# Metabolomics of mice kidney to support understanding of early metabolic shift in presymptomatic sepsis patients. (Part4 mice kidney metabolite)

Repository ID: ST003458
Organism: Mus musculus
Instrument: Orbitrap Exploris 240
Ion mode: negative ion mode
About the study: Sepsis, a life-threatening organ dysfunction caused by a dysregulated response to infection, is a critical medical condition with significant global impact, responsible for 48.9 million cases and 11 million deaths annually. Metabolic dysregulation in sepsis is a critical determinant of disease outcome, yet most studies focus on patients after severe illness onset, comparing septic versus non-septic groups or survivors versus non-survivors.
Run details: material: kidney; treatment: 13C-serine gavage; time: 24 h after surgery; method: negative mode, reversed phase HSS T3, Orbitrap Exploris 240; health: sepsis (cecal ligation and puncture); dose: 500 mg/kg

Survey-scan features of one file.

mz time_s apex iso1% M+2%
410.812 649 5.3e4 - -
557.337 649 5.0e4 - -
176.949 649 5.0e4 - -
223.902 651 1.1e5 - -
304.915 653 5.6e4 - -
622.707 653 4.9e4 - -
266.896 656 4.6e4 - -
227.796 657 4.6e4 - -
393.894 659 4.8e4 - -
372.901 659 4.7e4 - -
175.942 661 4.5e4 - -
223.902 662 1.2e5 - -
201.859 663 4.8e4 - -
362.941 665 5.6e4 - -
191.932 665 5.2e4 - -
330.899 665 4.4e4 - -
219.951 666 1.2e5 - -
294.954 666 5.9e4 - -
200.859 667 2.3e5 - -
312.836 667 1.2e5 - -
102.932 667 1.0e5 - -
738.767 667 4.5e4 - -
257.919 667 4.4e4 - -
175.962 667 5.5e4 - -
544.819 667 4.5e4 - -
349.867 672 5.7e4 - -
339.807 672 5.0e4 - -
582.881 672 4.7e4 - -
462.878 673 8.7e4 - -
524.775 674 5.0e4 - -
340.203 676 4.3e4 - -
284.878 676 5.2e4 - -
414.851 676 4.6e4 - -
654.806 679 4.8e4 - -
151.884 679 4.6e4 - -
486.786 680 4.8e4 - -
91.912 681 1.9e5 - -
688.752 681 5.5e4 - -
672.780 681 4.5e4 - -
223.901 682 9.9e4 - -
223.951 682 4.6e4 - -
197.808 686 4.5e4 - -
304.915 687 5.3e4 - -
507.876 687 5.2e4 - -
576.863 689 4.8e4 - -
573.788 690 4.9e4 - -
212.921 692 5.4e4 - -
271.228 693 4.5e4 - -
200.859 693 3.1e5 - -
123.902 693 2.3e5 - -
219.951 693 1.2e5 - -
201.859 693 6.5e4 - -
99.962 693 5.5e4 - -
131.935 693 5.1e4 - -
83.931 694 1.1e5 - -
365.884 694 4.6e4 - -
309.857 697 5.0e4 - -
190.888 699 4.6e4 - -
342.854 700 4.9e4 - -
304.915 701 5.9e4 - -
462.878 702 7.2e4 - -
670.029 705 8.2e4 - -
680.058 705 1.0e5 54 -
672.027 706 5.6e4 - -
191.932 709 4.3e4 - -
223.902 711 1.2e5 - -
426.829 712 5.0e4 - -
353.849 713 5.3e4 - -
176.949 713 5.1e4 - -
104.929 713 4.9e4 - -
175.961 713 4.4e4 - -
186.853 714 4.6e4 - -
209.919 714 4.3e4 - -
622.761 716 4.8e4 - -
289.895 717 4.4e4 - -
201.859 718 4.9e4 - -
350.858 718 4.6e4 - -
793.690 719 4.7e4 - -
219.951 720 1.1e5 - -
304.914 722 5.9e4 - -
356.129 723 6.8e4 - -
145.924 724 2.8e5 - -
102.932 724 2.4e5 - -
183.856 724 2.4e5 - -
132.923 724 2.3e5 - -
312.836 724 1.8e5 - -
338.874 724 1.4e5 - -
235.827 724 1.4e5 - -
199.851 724 1.3e5 - -
219.951 724 1.3e5 - -
142.929 724 1.1e5 - -
259.872 724 1.0e5 - -
136.892 724 8.6e4 - -
297.864 724 8.3e4 - -
350.858 724 8.3e4 - -
229.862 724 8.2e4 - -
227.796 724 8.1e4 - -
222.841 724 6.9e4 - -
114.949 724 6.6e4 - -
197.924 724 6.0e4 - -
175.962 724 5.9e4 - -
102.942 724 5.2e4 - -
527.808 724 4.7e4 - -
597.790 724 4.7e4 - -
418.846 724 4.6e4 - -
357.922 724 4.5e4 - -
215.934 726 4.6e4 - -
342.854 726 5.1e4 - -
175.910 727 4.5e4 - -
212.921 728 5.3e4 - -
257.919 731 4.6e4 - -
223.901 734 1.2e5 - -
358.841 734 5.0e4 - -
610.810 735 4.7e4 - -
201.859 736 6.9e4 - -
673.742 737 4.5e4 - -
175.962 738 5.4e4 - -
500.784 738 5.0e4 - -
132.868 739 2.1e5 - -
478.777 739 4.5e4 - -
544.819 740 4.6e4 - -
271.874 740 4.7e4 - -
136.984 742 4.9e4 - -
302.874 742 4.5e4 - -
205.014 742 5.0e4 - -
257.919 743 4.6e4 - -
464.164 745 1.3e5 28 36
474.192 745 1.1e5 - -
454.135 745 9.6e4 - -
462.878 745 6.0e4 - -
265.148 745 4.8e4 - -
456.132 745 4.8e4 - -
223.901 747 1.1e5 - -
136.892 747 9.6e4 - -
215.934 747 5.3e4 - -
274.859 747 4.9e4 - -
496.790 747 4.9e4 - -
227.796 747 4.8e4 - -
297.864 747 4.7e4 - -
451.808 747 4.5e4 - -
263.866 748 4.6e4 - -
346.863 748 4.6e4 - -
209.919 748 4.5e4 - -
124.891 748 4.4e4 - -
507.876 749 4.4e4 - -
209.923 752 7.3e4 - -
670.780 754 6.7e4 - -
462.878 755 8.3e4 - -
186.853 755 4.4e4 - -
115.903 756 4.5e4 - -
297.864 756 4.4e4 - -
219.951 757 1.1e5 - -
393.894 758 5.0e4 - -
223.901 759 1.1e5 - -
175.962 761 5.3e4 - -
349.867 761 4.6e4 - -
157.863 763 4.7e4 - -
316.801 763 4.6e4 - -
604.792 764 4.7e4 - -
325.906 764 4.6e4 - -
223.901 766 9.9e4 - -
200.859 767 2.6e5 - -
102.932 767 1.1e5 - -
219.951 767 1.1e5 - -
524.775 769 4.8e4 - -
175.962 771 4.6e4 - -
353.849 772 5.1e4 - -
219.951 774 1.2e5 - -
223.902 774 1.1e5 - -
304.915 774 6.1e4 - -
183.856 775 2.7e5 - -
199.851 775 2.5e5 - -
201.867 775 1.9e5 - -
338.874 775 1.9e5 - -
235.827 775 1.9e5 - -
312.836 775 1.6e5 - -
225.799 775 1.2e5 - -
515.823 775 1.1e5 - -
297.864 775 9.3e4 - -
229.862 775 9.1e4 - -
561.865 775 8.2e4 - -
350.858 775 7.8e4 - -
227.795 775 7.5e4 - -
527.808 775 6.7e4 - -
262.858 775 6.2e4 - -
114.949 775 5.7e4 - -
215.934 775 5.6e4 - -
597.790 775 5.5e4 - -
135.895 775 4.3e4 - -
425.170 776 4.4e4 - -
325.833 777 5.7e4 - -
201.859 779 1.5e5 - -
199.851 779 1.2e5 - -
500.784 779 8.3e4 - -
660.710 779 7.1e4 - -
542.180 780 6.5e4 - -
620.123 780 4.8e4 - -
429.267 780 7.7e4 - -
490.112 780 6.9e4 - -
526.137 780 6.3e4 - -
546.195 780 4.4e4 - -
508.171 780 4.4e4 - -
477.141 781 1.9e5 31 42
474.192 781 1.8e5 31 -
766.053 781 1.2e5 - -
487.170 781 9.4e4 - -
536.166 781 8.5e4 - -
492.109 781 7.2e4 - -
458.129 781 6.3e4 - -
758.023 781 4.5e4 - -
756.024 782 6.6e4 - -
532.151 782 4.5e4 - -
528.134 782 4.4e4 - -
189.858 784 4.6e4 - -
223.901 786 1.1e5 - -
131.935 788 5.3e4 - -
462.878 789 6.4e4 - -
576.863 790 5.7e4 - -
176.949 790 4.4e4 - -
201.859 792 1.2e5 - -
223.901 792 1.2e5 - -
235.827 792 1.1e5 - -
225.799 792 9.8e4 - -
297.864 792 7.4e4 - -
418.846 792 5.7e4 - -
215.934 792 4.4e4 - -
358.841 797 4.8e4 - -
201.859 797 9.9e4 - -
201.867 797 9.7e4 - -
312.836 797 8.8e4 - -
199.851 797 8.5e4 - -
235.827 797 7.4e4 - -
451.808 797 4.7e4 - -
297.864 797 4.6e4 - -
227.796 797 4.5e4 - -
463.890 797 4.3e4 - -
175.961 798 5.2e4 - -
527.808 798 4.9e4 - -
561.865 798 4.6e4 - -
367.877 798 4.4e4 - -
191.932 799 4.6e4 - -
688.752 799 5.2e4 - -
598.854 799 4.4e4 - -
219.951 803 1.3e5 - -
462.878 807 7.4e4 - -
115.957 807 4.6e4 - -
251.915 807 4.5e4 - -
219.845 808 5.6e4 - -
305.860 809 4.3e4 - -
304.915 811 7.4e4 - -
212.921 811 5.5e4 - -
175.961 811 4.9e4 - -
223.901 812 9.7e4 - -
265.148 812 4.4e4 - -
219.951 815 9.9e4 - -
316.801 817 4.8e4 - -
324.835 817 4.3e4 - -
223.901 817 1.1e5 - -
619.767 818 5.7e4 - -
544.819 818 4.3e4 - -
507.876 819 4.6e4 - -
353.849 820 4.6e4 - -
414.851 822 4.8e4 - -
622.761 822 4.7e4 - -
398.886 824 4.7e4 - -
175.962 825 5.9e4 - -
452.923 826 5.1e4 - -
223.901 828 1.1e5 - -
223.901 832 1.1e5 - -
573.789 832 4.8e4 - -
305.861 833 4.4e4 - -
183.856 834 2.7e5 - -
199.851 834 2.1e5 - -
338.874 834 2.1e5 - -
312.836 834 2.1e5 - -
235.827 834 1.9e5 - -
241.914 834 1.7e5 - -
201.867 834 1.6e5 - -
515.823 834 1.5e5 - -
227.796 834 9.3e4 - -
297.864 834 8.0e4 - -
527.808 834 7.5e4 - -
350.857 834 7.4e4 - -
660.710 834 6.4e4 - -
418.846 834 5.4e4 - -
673.742 834 4.9e4 - -
215.934 835 5.0e4 - -
518.831 843 4.3e4 - -
212.921 845 5.1e4 - -
263.866 845 4.9e4 - -
193.840 847 4.5e4 - -
270.971 847 4.4e4 - -
462.878 847 6.6e4 - -
219.951 849 1.3e5 - -
223.902 850 1.1e5 - -
594.837 851 4.6e4 - -
182.902 853 4.4e4 - -
201.859 853 1.7e5 - -
223.902 853 1.2e5 - -
747.692 854 4.5e4 - -
146.884 854 4.5e4 - -
292.883 854 4.4e4 - -
123.902 856 2.5e5 - -
312.836 856 1.5e5 - -
225.799 856 1.1e5 - -
322.888 856 4.8e4 - -
164.836 857 4.7e4 - -
158.939 857 2.7e5 - -
500.785 857 2.7e5 - -
114.949 857 1.9e5 - -
142.929 857 1.8e5 - -
202.929 857 1.3e5 - -
175.962 857 9.6e4 - -
216.854 857 9.1e4 - -
117.929 857 6.9e4 - -
99.962 857 6.4e4 - -
104.929 857 5.8e4 - -
171.932 857 5.7e4 - -
203.074 857 4.8e4 - -
656.715 858 1.8e5 24 -
222.950 858 1.3e5 - -
262.858 858 1.1e5 - -
163.978 858 9.0e4 - -
369.877 858 5.6e4 - -
660.824 858 5.5e4 - -
186.934 858 5.5e4 - -
89.941 858 5.2e4 - -
127.867 858 4.8e4 - -
526.810 858 4.7e4 - -
176.949 859 5.2e4 - -
198.864 859 2.2e5 - -
561.865 859 1.2e5 - -
102.938 859 1.0e5 - -
245.856 859 1.0e5 - -
583.810 859 6.3e4 - -
280.869 859 6.2e4 - -
678.794 859 6.2e4 - -
133.924 859 6.0e4 - -
178.961 859 5.5e4 - -
321.872 859 5.3e4 - -
113.926 859 5.1e4 - -
261.851 859 5.0e4 - -
219.833 859 4.5e4 - -
605.756 859 4.4e4 - -
147.935 859 4.4e4 - -
215.846 859 4.4e4 - -
223.902 860 1.4e5 - -
199.851 861 2.7e5 - -
527.808 861 2.5e5 - -
660.710 861 2.5e5 - -
241.914 861 2.4e5 - -
235.827 861 2.3e5 - -
201.867 861 2.2e5 - -
230.869 861 2.1e5 - -
83.931 861 2.0e5 - -
219.952 861 1.7e5 - -
498.785 861 1.7e5 - -
259.872 861 1.6e5 - -
229.862 861 1.6e5 - -
350.858 861 1.5e5 - -
136.892 861 1.4e5 - -
116.921 861 1.3e5 - -
237.930 861 1.1e5 - -
597.790 861 1.0e5 - -
297.864 861 9.1e4 - -
418.846 861 7.0e4 - -
84.939 861 6.9e4 - -
131.935 861 6.6e4 - -
342.825 861 6.2e4 - -
237.824 861 6.1e4 - -
115.957 861 5.8e4 - -
221.848 861 4.4e4 - -
525.772 861 4.3e4 - -
260.902 861 4.6e4 - -
557.871 864 4.8e4 - -
292.869 865 4.6e4 - -
312.851 865 4.5e4 - -
450.184 865 1.2e5 26 -
446.103 865 7.6e4 - -
480.180 865 5.4e4 - -
474.192 866 3.2e5 24 -
402.163 866 2.1e5 29 48
464.164 866 1.9e5 - -
466.161 866 6.8e4 - -
410.198 866 6.7e4 - -
498.139 866 5.5e4 - -
374.132 866 5.0e4 - -
428.187 866 5.0e4 - -
455.138 866 4.6e4 - -
456.132 867 9.5e4 - -
487.170 867 7.4e4 - -
462.878 867 5.9e4 - -
440.155 867 5.6e4 - -
712.458 867 5.5e4 - -
84.991 867 4.8e4 - -
470.198 867 7.4e4 - -
445.239 867 5.8e4 - -
473.191 868 6.2e4 - -
575.125 868 4.5e4 - -
633.166 868 7.4e4 - -
